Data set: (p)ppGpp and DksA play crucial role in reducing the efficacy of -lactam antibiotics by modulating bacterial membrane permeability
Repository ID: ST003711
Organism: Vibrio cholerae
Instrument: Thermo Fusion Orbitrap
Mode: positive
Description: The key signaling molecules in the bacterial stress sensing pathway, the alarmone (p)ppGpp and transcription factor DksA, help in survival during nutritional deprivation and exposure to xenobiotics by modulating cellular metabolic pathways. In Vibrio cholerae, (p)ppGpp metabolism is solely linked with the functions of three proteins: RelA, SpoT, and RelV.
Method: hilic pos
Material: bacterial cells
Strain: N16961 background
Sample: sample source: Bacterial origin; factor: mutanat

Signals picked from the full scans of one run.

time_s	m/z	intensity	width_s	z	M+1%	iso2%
10	199.206	5.6e3	28	-	-	-
13	144.138	5.5e3	44	-	-	-
19	553.369	5.5e3	37	-	-	-
20	481.624	6.5e3	30	-	-	-
20	388.731	5.8e3	28	-	-	-
22	918.366	5.4e3	25	-	-	-
26	834.649	6.2e3	27	-	-	-
26	331.762	5.7e3	14	-	-	-
27	502.265	5.8e3	23	-	-	-
27	674.406	5.8e3	21	-	-	-
29	978.125	6.6e3	30	-	-	-
29	865.564	6.5e3	32	-	-	-
29	248.186	5.7e3	48	-	-	-
29	374.656	5.6e3	27	-	-	-
31	137.107	6.3e3	28	-	-	-
33	894.407	6.0e3	25	-	-	-
33	967.177	5.7e3	14	-	-	-
35	759.223	7.7e3	23	-	-	-
35	453.168	6.2e3	23	-	-	-
35	974.131	6.0e3	34	-	-	-
40	578.317	5.9e3	30	-	-	-
40	290.269	5.9e3	23	-	-	-
40	511.194	5.5e3	9	-	-	-
40	962.223	5.4e3	16	-	-	-
42	881.463	7.0e3	23	-	-	-
43	848.554	6.6e3	19	-	-	-
43	855.578	6.5e3	14	-	-	-
43	409.272	6.5e3	18	-	-	-
43	331.762	5.5e3	11	-	-	-
43	659.440	5.3e3	27	-	-	-
47	200.184	6.7e3	21	-	-	-
47	760.220	5.9e3	41	-	-	-
47	764.349	5.8e3	44	-	-	-
47	136.105	5.6e3	14	-	-	-
49	933.308	5.3e3	39	-	-	-
50	467.168	6.0e3	11	-	-	-
52	371.106	5.5e4	5	-	-	-
54	416.268	6.2e4	7	-	-	-
54	488.325	4.3e4	5	-	-	-
54	337.314	1.5e4	14	-	-	-
54	357.240	1.3e4	7	-	-	-
54	508.319	1.0e4	7	-	-	-
56	460.294	6.7e4	7	-	-	-
56	813.504	3.9e4	5	-	-	-
56	380.337	3.7e4	7	-	-	-
56	708.517	3.6e4	5	1	42	-
56	481.223	3.0e4	7	-	-	-
56	650.476	2.5e4	7	-	-	-
56	734.534	1.4e4	7	-	-	-
58	752.544	6.3e4	7	-	-	-
58	750.528	6.2e4	10	-	-	-
58	603.535	6.0e4	5	-	-	-
58	762.527	5.7e4	7	-	-	-
58	706.502	5.4e4	9	1	37	-
58	777.539	4.8e4	7	1	34	-
58	732.518	2.9e4	7	-	-	-
59	693.470	8.3e4	7	-	-	-
59	708.481	7.5e4	7	-	-	-
59	695.487	6.7e4	7	-	-	-
59	731.426	6.4e4	7	1	44	-
59	733.442	5.1e4	9	1	42	-
59	495.441	4.4e4	7	-	-	-
59	735.481	3.2e4	7	-	-	-
59	519.441	2.6e4	7	-	-	-
59	763.512	2.4e4	7	-	-	-
59	780.538	1.7e4	9	-	-	-
61	701.410	6.2e4	5	-	-	-
61	529.410	6.0e4	7	-	-	-
61	781.440	1.1e4	7	-	-	-
64	664.492	8.2e4	7	-	-	-
64	392.826	7.6e4	5	-	-	-
64	510.415	7.5e4	7	-	-	-
64	430.210	7.2e4	7	-	-	-
64	291.194	6.8e4	7	-	-	-
64	350.326	5.7e4	7	-	-	-
64	364.342	4.9e4	9	-	-	-
64	390.240	3.6e4	11	-	-	-
64	823.429	1.5e4	7	-	-	-
66	517.279	8.0e4	9	-	-	-
66	395.366	7.9e4	7	-	-	-
66	380.337	7.1e4	7	-	-	-
66	499.269	6.9e4	7	-	-	-
66	489.318	6.5e4	5	-	-	-
66	477.343	6.4e4	7	-	-	-
66	105.070	5.8e4	7	-	-	-
66	353.196	5.7e4	9	-	-	-
66	325.238	4.9e4	9	-	-	-
66	796.569	4.9e4	7	-	-	-
66	361.236	4.1e4	7	-	-	-
66	415.300	3.7e4	7	-	-	-
66	359.315	2.9e4	7	-	-	-
68	105.898	8.5e4	7	-	-	-
68	494.253	8.4e4	7	-	-	-
68	133.065	8.1e4	7	-	-	-
68	279.123	8.1e4	7	-	-	-
68	672.526	7.2e4	7	-	-	-
68	118.065	6.8e4	7	-	-	-
68	105.900	5.1e4	7	-	-	-
68	716.552	4.9e4	7	-	-	-
68	528.295	4.4e4	7	-	-	-
68	299.149	4.2e4	7	-	-	-
68	534.307	4.0e4	9	-	-	-
68	776.578	4.0e4	16	-	-	-
68	400.213	3.8e4	5	-	-	-
68	147.065	3.7e4	7	-	-	-
68	117.070	3.7e4	7	-	-	-
68	298.274	3.4e4	7	-	-	-
68	453.044	3.2e4	7	-	-	-
68	103.054	3.2e4	7	-	-	-
68	263.128	3.1e4	9	-	-	-
68	110.629	2.5e4	7	-	-	-
68	115.054	1.9e4	7	-	-	-
68	282.279	1.6e4	14	-	-	-
70	686.463	8.1e4	9	-	-	-
70	279.093	7.8e4	9	-	-	-
70	688.520	6.9e4	7	-	-	-
70	256.264	6.0e4	9	-	-	-
70	551.145	5.0e4	5	-	-	-
70	431.207	3.8e4	7	-	-	-
70	526.410	3.7e4	11	-	-	-
70	471.306	2.9e4	5	-	-	-
70	358.332	2.2e4	5	-	-	-
72	443.277	5.7e4	7	-	-	-
72	459.250	4.2e4	12	-	-	-
72	429.191	4.0e4	7	-	-	-
72	297.133	3.8e4	9	-	-	-
72	587.215	3.5e4	7	-	-	-
72	332.207	1.4e4	7	-	-	-
73	447.201	8.1e4	7	-	-	-
73	447.251	8.0e4	7	-	-	-
73	500.298	6.9e4	7	-	-	-
73	139.915	6.7e4	7	-	-	-
73	469.162	6.2e4	7	-	-	-
73	528.330	5.3e4	7	-	-	-
73	180.102	4.4e4	5	-	-	-
73	123.080	2.5e4	9	-	-	-
73	309.227	2.3e4	7	-	-	-
73	563.265	2.2e4	7	-	-	-
73	324.202	1.7e4	7	-	-	-
75	114.893	5.9e4	7	-	-	-
75	345.131	4.7e4	7	-	-	-
75	464.228	3.9e4	7	-	-	-
75	505.312	3.5e4	5	-	-	-
75	379.280	3.3e4	11	-	-	-
75	114.894	2.4e4	7	-	-	-
75	289.141	1.8e4	7	-	-	-
75	101.060	1.5e4	9	-	-	-
75	290.160	1.3e4	7	-	-	-
75	115.075	1.0e4	12	-	-	-
75	430.353	9.4e3	7	-	-	-
75	74.060	9.4e3	9	-	-	-
75	174.128	8.2e3	9	-	-	-
77	529.385	7.7e4	7	-	-	-
77	403.173	2.8e4	7	-	-	-
77	402.322	2.4e4	7	-	-	-
77	536.166	1.1e4	7	-	-	-
77	206.067	1.0e4	9	-	-	-
79	719.542	3.8e4	5	-	-	-
79	712.489	3.5e4	9	-	-	-
79	704.524	3.5e4	7	-	-	-
81	702.507	8.0e4	9	1	45	-
81	388.342	7.9e4	7	-	-	-
81	676.491	6.8e4	9	-	-	-
81	316.285	6.1e4	11	-	-	-
81	547.472	5.1e4	11	-	-	-
81	549.488	4.6e4	9	1	32	-
81	710.473	3.2e4	7	-	-	-
81	764.403	1.9e4	11	-	-	-
82	334.295	8.7e4	5	-	-	-
82	275.484	8.0e4	5	-	-	-
82	273.072	7.7e4	5	-	-	-
82	371.327	6.7e4	5	-	-	-
82	272.259	6.1e4	7	-	-	-
82	339.289	5.4e4	11	-	-	-
82	305.136	5.3e4	5	-	-	-
82	300.290	5.0e4	9	-	-	-
82	274.201	4.9e4	5	-	-	-
82	285.242	4.6e4	14	-	-	-
82	346.222	3.1e4	5	-	-	-
82	606.373	2.9e4	9	-	-	-
82	872.545	2.8e4	12	-	-	-
82	316.176	2.6e4	16	-	-	-
82	416.374	2.2e4	7	-	-	-
82	183.113	2.1e4	9	-	-	-
82	318.191	1.8e4	18	-	-	-
82	282.279	1.3e4	14	-	-	-
82	277.265	1.2e4	69	-	-	-
84	502.291	8.6e4	5	-	-	-
84	464.217	8.0e4	7	-	-	-
84	466.293	7.7e4	7	-	-	-
84	300.326	7.7e4	7	-	-	-
84	337.105	7.0e4	7	-	-	-
84	468.308	6.8e4	7	-	-	-
84	390.358	6.4e4	7	-	-	-
84	432.280	6.2e4	7	-	-	-
84	468.272	5.6e4	5	-	-	-
84	260.258	5.1e4	7	-	-	-
84	328.321	4.6e4	9	-	-	-
84	583.255	4.2e4	7	-	-	-
84	476.307	4.2e4	7	-	-	-
84	388.254	4.2e4	7	-	-	-
84	834.549	4.1e4	7	-	-	-
84	434.267	4.0e4	7	-	-	-
84	344.255	3.3e4	7	-	-	-
84	393.240	3.1e4	7	-	-	-
84	284.295	2.4e4	9	-	-	-
84	409.183	1.9e4	5	-	-	-
84	228.232	1.7e4	48	-	-	-
86	556.220	8.5e4	7	-	-	-
86	234.917	7.6e4	23	-	-	-
86	528.189	6.8e4	7	-	-	-
86	604.137	4.1e4	5	-	-	-
86	277.105	3.9e4	11	-	-	-
86	218.943	3.8e4	25	-	-	-
86	300.202	3.7e4	14	-	-	-
86	239.149	3.2e4	16	-	-	-
86	650.396	2.2e4	7	-	-	-
86	365.157	2.0e4	9	-	-	-
86	120.966	1.9e4	27	-	-	-
86	236.915	1.8e4	23	-	-	-
86	203.223	1.7e4	9	-	-	-
86	79.990	1.2e4	35	-	-	-
88	138.938	3.8e4	21	-	-	-
88	233.079	3.4e4	12	-	-	-
88	186.222	2.3e4	9	-	-	-
88	194.118	2.0e4	34	-	-	-
88	215.223	1.7e4	20	-	-	-
88	158.012	1.6e4	18	-	-	-
89	181.028	7.8e4	21	-	-	-
89	195.123	4.1e4	21	-	-	-
89	165.051	2.4e4	27	-	-	-
89	299.198	1.9e4	25	-	-	-
89	256.175	1.6e4	12	-	-	-
89	94.930	1.2e4	12	-	-	-
89	202.180	7.7e3	39	-	-	-
89	71.086	6.6e3	11	-	-	-
91	164.935	2.8e4	16	-	-	-
91	484.556	2.6e4	16	-	-	-
91	134.081	2.2e4	12	-	-	-
91	116.891	2.0e4	19	-	-	-
91	316.223	2.0e4	20	-	-	-
91	138.091	1.6e4	12	-	-	-
91	414.618	1.6e4	21	-	-	-
91	116.071	1.1e4	23	-	-	-
91	176.875	1.1e4	12	-	-	-
91	530.535	9.7e3	12	-	-	-
91	266.753	8.7e3	14	-	-	-
91	330.239	8.6e3	16	-	-	-
91	616.447	8.6e3	11	-	-	-
91	184.144	8.6e3	30	-	-	-
91	376.678	7.2e3	14	-	-	-
91	602.471	7.0e3	12	-	-	-
91	906.387	6.6e3	14	-	-	-
91	314.217	5.8e3	16	-	-	-
91	104.992	5.5e3	12	-	-	-
93	123.055	5.3e4	16	-	-	-
93	318.720	2.7e4	18	-	-	-
93	468.582	2.5e4	16	-	-	-
93	189.052	2.5e4	14	-	-	-
93	415.218	1.7e4	11	-	-	-
93	449.349	1.3e4	14	-	-	-
93	248.781	1.2e4	16	-	-	-
93	546.509	1.2e4	16	-	-	-
93	558.488	1.2e4	14	-	-	-
93	721.507	1.1e4	16	-	-	-
93	548.506	6.2e3	11	-	-	-
93	284.805	6.2e3	11	-	-	-
95	297.133	3.6e4	21	-	-	-
95	394.649	3.2e4	16	-	-	-
95	264.755	3.0e4	18	-	-	-
95	231.099	2.8e4	34	-	-	-
95	122.925	2.8e4	25	-	-	-
95	396.647	2.8e4	16	-	-	-
95	470.579	2.4e4	18	-	-	-
95	139.915	2.3e4	18	-	-	-
95	151.097	1.4e4	18	-	-	-
95	562.483	1.4e4	12	-	-	-
95	421.668	9.6e3	12	-	-	-
95	454.605	9.6e3	16	-	-	-
95	618.444	9.1e3	12	-	-	-
95	903.429	8.0e3	14	-	-	-
95	490.548	7.7e3	12	-	-	-
95	423.665	7.5e3	12	-	-	-
95	287.222	7.5e3	25	-	-	-
95	736.512	7.5e3	11	-	-	-
95	846.442	7.2e3	11	-	-	-
95	184.181	6.8e3	18	-	-	-
95	242.795	6.4e3	11	-	-	-
95	159.113	6.0e3	11	-	-	-
96	260.761	6.3e4	18	-	-	-
96	114.894	5.4e4	23	-	-	-
96	338.688	4.9e4	18	-	-	-
96	320.717	3.9e4	18	-	-	-
96	412.621	3.5e4	16	-	-	-
96	313.214	3.4e4	23	-	-	-
96	486.553	2.7e4	16	-	-	-
96	96.922	2.4e4	23	-	-	-
96	408.626	2.1e4	16	-	-	-
96	544.512	1.7e4	16	-	-	-
96	560.486	1.5e4	14	-	-	-
96	378.675	1.1e4	14	-	-	-
96	482.559	1.1e4	14	-	-	-
96	69.045	1.1e4	11	-	-	-
96	452.608	9.9e3	19	-	-	-
96	620.442	9.0e3	12	-	-	-
96	885.457	8.6e3	14	-	-	-
96	634.418	8.2e3	12	-	-	-
96	291.775	7.3e3	9	-	-	-
96	513.572	7.2e3	12	-	-	-
96	436.254	6.5e3	21	-	-	-
96	456.602	6.2e3	11	-	-	-
96	75.100	6.2e3	25	-	-	-
96	692.377	5.7e3	9	-	-	-
96	89.060	5.6e3	28	-	-	-
96	98.060	5.6e3	12	-	-	-
96	792.434	5.6e3	12	-	-	-
98	262.758	7.4e4	20	-	-	-
98	410.623	3.7e4	18	-	-	-
98	246.784	2.9e4	18	-	-	-
98	244.787	2.8e4	20	-	-	-
98	287.780	2.2e4	16	-	-	-
98	188.825	2.2e4	18	-	-	-
98	289.777	1.8e4	16	-	-	-
98	488.550	1.6e4	14	-	-	-
98	213.847	1.6e4	16	-	-	-
98	192.159	1.5e4	21	-	-	-
98	361.712	1.4e4	14	-	-	-
98	542.514	1.4e4	16	-	-	-
98	437.642	1.1e4	12	-	-	-
98	345.739	1.0e4	14	-	-	-
98	365.707	9.7e3	14	-	-	-
98	439.640	9.0e3	12	-	-	-
98	324.711	8.7e3	16	-	-	-
98	528.538	8.6e3	12	-	-	-
98	294.120	8.3e3	16	-	-	-
98	768.538	7.8e3	12	-	-	-
98	297.240	7.6e3	18	-	-	-
98	273.803	7.4e3	11	-	-	-
98	337.314	7.0e3	9	-	-	-
98	107.070	6.5e3	32	-	-	-
98	402.212	6.5e3	23	-	-	-
98	564.481	5.4e3	12	-	-	-
100	336.691	7.1e4	20	-	-	-
100	334.693	4.7e4	18	-	-	-
100	322.714	2.5e4	18	-	-	-
100	271.131	2.0e4	27	-	-	-
100	363.710	1.9e4	16	-	-	-
100	392.652	1.8e4	16	-	-	-
100	340.685	1.7e4	18	-	-	-
100	472.576	1.5e4	16	-	-	-
100	681.484	1.3e4	39	-	-	-
100	398.644	1.2e4	16	-	-	-
100	347.736	1.2e4	16	-	-	-
100	495.601	9.7e3	12	-	-	-
100	251.949	9.0e3	9	-	-	-
100	304.743	8.9e3	16	-	-	-
100	497.598	8.3e3	12	-	-	-
100	526.540	8.2e3	12	-	-	-
100	887.454	7.9e3	12	-	-	-
100	359.984	7.8e3	30	-	-	-
100	636.416	7.8e3	12	-	-	-
100	215.845	7.6e3	14	-	-	-
100	927.316	7.5e3	12	-	-	-
100	587.505	6.6e3	11	-	-	-
100	922.360	6.1e3	7	-	-	-
100	302.746	6.1e3	14	-	-	-
100	381.217	5.7e3	12	-	-	-
102	186.828	3.1e4	21	-	-	-
102	297.058	1.8e4	46	-	-	-
102	170.854	1.2e4	18	-	-	-
102	430.244	1.0e4	25	-	-	-
102	380.673	1.0e4	16	-	-	-
102	880.502	1.0e4	16	-	-	-
102	485.258	1.0e4	35	-	-	-
102	137.133	8.9e3	69	-	-	-
102	245.100	8.9e3	7	-	-	-
102	534.291	8.1e3	35	-	-	-
102	126.066	7.3e3	11	-	-	-
102	884.496	7.0e3	14	-	-	-
102	81.045	6.6e3	39	-	-	-
102	354.226	6.5e3	18	-	-	-
102	862.530	6.3e3	16	-	-	-
102	306.243	5.7e3	20	-	-	-
104	817.714	3.8e4	7	-	-	-
104	819.711	2.7e4	9	-	-	-
104	838.643	2.4e4	7	-	-	-
104	815.717	2.4e4	9	-	-	-
104	821.709	1.9e4	9	-	-	-
104	859.573	1.8e4	9	-	-	-
104	840.640	1.8e4	14	-	-	-
104	836.646	1.8e4	9	-	-	-
104	801.740	1.7e4	9	-	-	-
104	842.638	1.6e4	9	-	-	-
104	803.737	1.6e4	11	-	-	-
104	861.570	1.5e4	20	-	-	-
104	843.598	1.5e4	16	-	-	-
104	822.669	1.3e4	11	-	-	-
104	857.575	1.3e4	14	-	-	-
104	824.666	1.3e4	7	-	-	-
104	813.719	1.3e4	11	-	-	-
